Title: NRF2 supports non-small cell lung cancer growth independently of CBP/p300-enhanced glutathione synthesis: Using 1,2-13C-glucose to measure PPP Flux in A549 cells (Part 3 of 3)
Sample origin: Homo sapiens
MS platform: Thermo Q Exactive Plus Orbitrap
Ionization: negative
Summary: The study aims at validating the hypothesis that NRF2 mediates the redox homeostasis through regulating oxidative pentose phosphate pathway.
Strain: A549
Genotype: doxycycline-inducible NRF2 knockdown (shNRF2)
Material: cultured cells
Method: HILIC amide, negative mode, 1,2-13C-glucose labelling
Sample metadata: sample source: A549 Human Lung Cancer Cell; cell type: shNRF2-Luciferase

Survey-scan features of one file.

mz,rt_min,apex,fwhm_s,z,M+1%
272.883,6.10,6.1e5,43,-,-
96.968,6.10,4.7e6,17,-,-
135.029,6.10,1.1e6,49,-,-
121.028,6.10,6.0e5,60,-,-
130.086,6.11,1.7e6,4,-,-
61.017,6.13,5.0e6,2,-,-
84.950,6.13,1.3e6,3,-,-
119.034,6.13,4.1e5,2,-,-
133.062,6.13,3.0e5,4,-,-
91.030,6.14,6.4e5,3,-,-
90.046,6.14,2.8e5,6,-,-
96.975,6.15,3.0e5,34,-,-
130.086,6.15,1.6e6,3,-,-
119.034,6.15,5.8e5,4,-,-
82.953,6.16,3.3e6,2,-,-
84.950,6.16,1.3e6,6,-,-
117.009,6.16,5.0e5,2,-,-
119.016,6.17,9.8e5,5,-,-
132.963,6.18,3.0e5,5,-,-
127.000,6.18,2.0e6,7,-,-
117.009,6.18,5.4e5,3,-,-
132.867,6.19,2.9e5,9,-,-
111.008,6.20,5.0e5,21,-,-
127.000,6.20,2.0e6,2,-,-
130.086,6.20,1.7e6,2,-,-
82.953,6.21,3.3e6,2,-,-
112.050,6.21,1.7e6,14,-,-
133.062,6.23,2.9e5,4,-,-
130.086,6.24,1.6e6,6,-,-
117.009,6.24,5.1e5,3,-,-
90.046,6.25,2.9e5,2,-,-
132.963,6.27,2.9e5,6,-,-
84.950,6.27,1.3e6,2,-,-
117.009,6.27,4.1e5,2,-,-
82.953,6.28,3.4e6,3,-,-
119.034,6.28,4.9e5,10,-,-
119.016,6.29,9.1e5,4,-,-
90.046,6.29,3.0e5,9,-,-
121.028,6.31,6.0e5,7,-,-
78.958,6.31,1.1e6,4,-,-
127.000,6.33,2.0e6,2,-,-
82.953,6.33,3.4e6,2,-,-
130.086,6.33,1.7e6,3,-,-
127.000,6.33,1.9e6,2,-,-
89.023,6.33,1.7e6,7,-,-
305.023,6.33,3.7e5,82,-,-
84.950,6.35,1.2e6,4,-,-
117.009,6.35,4.5e5,6,-,-
84.950,6.36,1.3e6,3,-,-
121.028,6.36,5.7e5,6,-,-
130.086,6.37,1.7e6,2,-,-
112.050,6.37,1.7e6,3,-,-
96.968,6.39,4.2e6,35,-,-
82.953,6.40,3.5e6,3,-,-
119.016,6.40,8.8e5,6,-,-
78.958,6.40,1.1e6,5,-,-
89.023,6.42,1.7e6,3,-,-
130.086,6.43,1.6e6,2,-,-
61.987,6.44,4.9e6,2,-,-
82.953,6.44,3.5e6,2,-,-
119.034,6.44,4.9e5,3,-,-
84.950,6.45,1.3e6,3,-,-
117.928,6.46,4.9e5,23,-,-
117.009,6.46,4.2e5,3,-,-
84.950,6.48,1.3e6,5,-,-
117.009,6.48,3.7e5,1,-,-
119.034,6.49,4.9e5,3,-,-
61.987,6.49,5.0e6,3,-,-
78.958,6.50,1.0e6,6,-,-
130.086,6.51,1.7e6,9,-,-
121.028,6.51,5.6e5,6,-,-
90.046,6.51,3.0e5,14,-,-
119.016,6.51,9.0e5,4,-,-
112.050,6.52,1.8e6,15,-,-
82.953,6.54,3.5e6,2,-,-
84.950,6.54,1.2e6,1,-,-
127.000,6.55,1.7e6,2,-,-
61.987,6.56,5.0e6,6,-,-
127.000,6.57,2.0e6,2,-,-
84.950,6.57,1.2e6,2,-,-
119.016,6.57,9.6e5,9,-,-
117.009,6.57,3.1e5,3,-,-
119.034,6.59,4.6e5,1,-,-
61.017,6.60,5.0e6,2,-,-
82.953,6.60,3.6e6,3,-,-
117.009,6.60,3.0e5,3,-,-
130.086,6.61,1.6e6,4,-,-
78.958,6.61,9.6e5,35,-,-
82.953,6.62,3.6e6,1,-,-
117.928,6.62,4.7e5,16,1,8
117.009,6.63,2.9e5,2,-,-
82.953,6.66,3.5e6,2,-,-
84.950,6.66,1.3e6,5,-,-
286.912,6.66,3.8e5,63,-,-
119.034,6.67,5.0e5,5,-,-
130.086,6.70,1.6e6,2,-,-
89.023,6.70,1.6e6,4,-,-
119.016,6.70,8.8e5,2,-,-
82.953,6.71,3.7e6,2,-,-
91.030,6.72,6.9e5,30,-,-
130.086,6.72,1.5e6,4,-,-
84.950,6.72,1.3e6,3,-,-
119.034,6.72,4.2e5,1,-,-
121.028,6.75,5.9e5,17,-,-
119.034,6.75,4.4e5,2,-,-
127.000,6.76,2.0e6,16,-,-
89.023,6.76,1.5e6,3,-,-
119.016,6.76,9.4e5,4,-,-
89.023,6.77,1.4e6,1,-,-
250.982,6.78,3.0e5,59,-,-
82.953,6.78,3.8e6,3,-,-
89.023,6.78,1.5e6,3,-,-
84.950,6.78,1.3e6,2,-,-
136.023,6.79,6.5e5,4,-,-
119.016,6.80,8.3e5,1,-,-
130.086,6.80,1.5e6,2,-,-
119.034,6.82,5.1e5,2,-,-
115.003,6.85,1.2e6,7,-,-
119.034,6.85,4.6e5,3,-,-
82.953,6.86,3.8e6,3,-,-
232.925,6.86,7.5e5,58,-,-
166.983,6.86,6.1e5,58,-,-
227.005,6.86,3.2e5,56,-,-
84.950,6.86,1.4e6,6,-,-
82.953,6.87,3.8e6,4,-,-
119.034,6.89,4.3e5,1,-,-
61.987,6.90,5.1e6,1,-,-
134.017,6.90,2.4e6,3,-,-
127.000,6.91,1.9e6,8,-,-
121.028,6.93,5.4e5,55,-,-
235.953,6.93,3.0e5,69,-,-
89.023,6.93,1.4e6,2,-,-
119.016,6.93,8.7e5,9,-,-
82.953,6.94,3.9e6,1,-,-
134.017,6.95,1.5e6,2,-,-
84.950,6.95,1.5e6,7,-,-
61.017,6.97,4.9e6,1,-,-
82.953,6.98,3.8e6,1,-,-
119.034,6.98,4.3e5,4,-,-
89.023,6.99,1.3e6,4,-,-
119.016,6.99,8.4e5,8,-,-
117.928,6.99,6.6e5,13,-,-
89.023,7.02,1.2e6,1,-,-
135.020,7.02,3.3e5,1,-,-
119.034,7.03,4.0e5,1,-,-
343.037,7.04,7.6e5,20,-,-
189.007,7.04,4.8e5,25,-,-
188.009,7.04,3.7e5,24,-,-
61.017,7.05,4.9e6,2,-,-
135.020,7.05,3.2e5,3,-,-
90.046,7.06,2.8e5,25,-,-
84.950,7.06,1.2e6,2,-,-
203.029,7.07,5.5e5,33,-,-
204.026,7.07,3.0e5,27,-,-
187.009,7.07,2.9e6,31,-,-
112.050,7.07,1.7e6,5,-,-
130.086,7.07,1.7e6,9,-,-
379.004,7.07,4.3e5,24,-,-
82.953,7.09,3.3e6,1,-,-
119.034,7.09,4.4e5,5,-,-
112.050,7.09,1.7e6,2,-,-
203.023,7.10,4.4e6,33,-,-
202.026,7.10,3.3e6,29,-,-
238.981,7.10,3.0e5,32,-,-
114.933,7.10,3.2e5,60,-,-
236.992,7.11,3.8e5,32,-,-
112.050,7.11,1.7e6,1,-,-
283.029,7.11,1.3e6,50,-,-
119.016,7.11,7.6e5,5,-,-
117.928,7.11,6.9e5,47,-,-
88.039,7.12,3.1e6,6,-,-
89.023,7.12,1.4e6,5,-,-
184.010,7.12,7.0e5,27,-,-
112.984,7.13,4.7e5,93,-,-
84.950,7.13,1.3e6,6,-,-
135.020,7.15,3.0e5,2,-,-
112.050,7.16,1.8e6,4,-,-
127.000,7.16,1.3e6,2,-,-
82.953,7.17,3.7e6,3,-,-
89.023,7.18,1.4e6,3,-,-
119.016,7.19,7.3e5,2,-,-
130.086,7.19,1.7e6,5,-,-
88.039,7.21,3.3e6,8,-,-
135.020,7.22,3.4e5,3,-,-
84.950,7.24,1.2e6,2,-,-
135.020,7.24,3.8e5,1,-,-
119.034,7.25,4.5e5,4,-,-
82.953,7.27,3.7e6,6,-,-
84.950,7.27,1.4e6,3,-,-
130.087,7.28,1.6e6,2,-,-
119.034,7.29,3.8e5,2,-,-
89.023,7.33,1.3e6,2,-,-
135.020,7.33,4.4e5,4,-,-
89.023,7.35,1.3e6,1,-,-
84.950,7.37,1.3e6,3,-,-
130.086,7.39,1.8e6,13,-,-
82.953,7.40,3.8e6,4,-,-
89.023,7.41,1.4e6,5,-,-
61.987,7.42,5.0e6,3,-,-
84.950,7.42,1.4e6,4,-,-
